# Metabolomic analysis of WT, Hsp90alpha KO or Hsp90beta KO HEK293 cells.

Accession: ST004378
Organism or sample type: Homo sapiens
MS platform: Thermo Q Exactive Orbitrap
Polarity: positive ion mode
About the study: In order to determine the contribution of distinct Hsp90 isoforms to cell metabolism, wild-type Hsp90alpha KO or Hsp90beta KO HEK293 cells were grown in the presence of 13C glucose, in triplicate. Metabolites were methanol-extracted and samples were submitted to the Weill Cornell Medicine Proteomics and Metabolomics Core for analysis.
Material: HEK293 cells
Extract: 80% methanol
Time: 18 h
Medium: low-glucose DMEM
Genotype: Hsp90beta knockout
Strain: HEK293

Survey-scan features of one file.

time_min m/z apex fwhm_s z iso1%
0.12 81.045 1.3e6 4 - -
0.23 83.060 1.6e6 19 - -
0.36 81.045 1.4e6 8 - -
0.39 83.060 1.7e6 16 - -
0.74 81.045 1.5e6 7 - -
0.81 102.128 2.2e6 24 - -
0.81 83.060 1.8e6 11 - -
0.99 81.045 1.5e6 24 - -
1.16 83.060 1.8e6 20 - -
1.32 83.060 1.8e6 17 - -
1.36 81.045 1.4e6 15 - -
1.57 83.060 1.8e6 8 - -
1.76 586.379 5.0e5 13 1 32
1.76 600.394 3.8e5 14 1 32
1.78 542.353 9.1e5 13 1 30
1.78 528.337 7.0e5 13 1 25
1.78 556.368 4.2e5 13 1 27
1.80 83.060 3.8e6 25 - -
1.80 384.295 3.4e6 13 1 20
1.80 484.311 1.4e6 13 1 23
1.80 440.285 1.3e6 15 1 21
1.80 498.326 9.4e5 13 1 25
1.80 426.269 8.8e5 15 1 22
1.80 125.071 5.4e5 5 - -
1.80 732.552 3.8e5 12 1 44
1.80 760.583 3.8e5 12 1 45
1.82 354.284 6.5e7 15 1 19
1.82 415.211 1.3e6 15 1 28
1.82 470.295 4.9e5 13 1 26
1.84 432.237 9.7e5 15 1 24
1.84 382.243 8.1e5 13 1 19
1.88 404.206 3.8e5 15 1 24
1.90 95.060 4.8e5 11 - -
1.96 298.222 4.0e5 11 1 13
2.03 83.060 3.3e6 18 - -
2.15 81.045 1.6e6 25 - -
2.30 81.045 1.5e6 8 - -
2.37 83.060 2.1e6 17 - -
2.41 81.045 1.5e6 35 - -
2.44 102.128 2.1e6 12 - -
2.44 95.060 5.6e5 48 - -
2.44 324.201 4.1e5 17 1 15
2.57 102.128 2.1e6 12 - -
2.64 114.091 5.2e6 32 1 7
2.66 83.060 1.8e6 27 - -
2.88 267.145 1.5e6 12 1 12
3.01 125.071 7.8e5 121 - -
3.15 81.045 1.4e6 8 - -
3.19 298.096 1.6e6 44 1 13
3.26 123.055 1.4e6 38 1 8
3.30 102.128 2.2e6 72 - -
3.44 83.060 1.8e6 27 - -
3.44 81.045 1.5e6 21 - -
3.48 167.093 6.7e5 11 1 8
3.79 134.060 3.8e5 7 - -
3.81 81.045 1.6e6 45 - -
3.83 95.060 5.7e5 170 - -
3.85 170.081 1.5e7 20 1 9
3.88 152.070 1.7e6 18 1 8
3.90 83.060 2.4e6 47 - -
4.20 168.065 5.5e5 18 1 9
4.27 246.170 6.2e6 40 1 13
4.67 181.028 8.2e5 114 - -
4.76 83.060 2.3e6 34 - -
4.78 81.045 1.5e6 17 - -
4.87 83.060 2.4e6 22 - -
4.91 232.154 1.1e7 26 1 13
4.95 81.045 1.5e6 17 - -
5.04 125.071 6.4e5 101 - -
5.08 102.128 2.2e6 65 - -
5.17 136.062 6.3e5 17 1 9
5.28 81.045 1.3e6 8 - -
5.42 102.128 2.4e6 5 - -
5.44 114.066 1.4e7 16 1 4
5.44 136.048 1.6e6 13 1 4
5.44 227.125 9.8e5 12 1 8
5.44 118.086 3.6e5 231 - -
5.65 83.060 3.3e6 18 - -
5.67 218.130 5.4e5 21 - -
5.69 219.136 3.6e5 19 - -
5.71 240.120 1.1e6 19 1 11
5.73 218.138 1.0e8 19 1 11
5.75 158.117 1.4e6 19 1 8
5.78 88.076 3.8e5 19 - -
5.82 124.087 7.3e5 55 - -
5.82 114.091 6.5e5 23 - -
5.97 102.128 2.7e6 41 - -
6.23 178.086 7.0e5 18 1 11
6.23 128.953 3.8e5 83 - -
6.31 114.091 6.1e5 22 - -
6.44 262.164 6.9e5 15 1 13
6.44 166.078 3.9e5 12 - -
6.46 234.077 5.1e5 30 - -
6.48 166.086 6.5e7 14 1 10
6.48 120.081 4.3e6 14 1 7
6.48 210.050 1.5e6 17 1 10
6.48 207.113 5.3e5 14 1 16
6.52 124.087 6.6e5 11 - -
6.52 105.042 4.0e5 9 1 8
6.56 86.096 1.7e6 5 - -
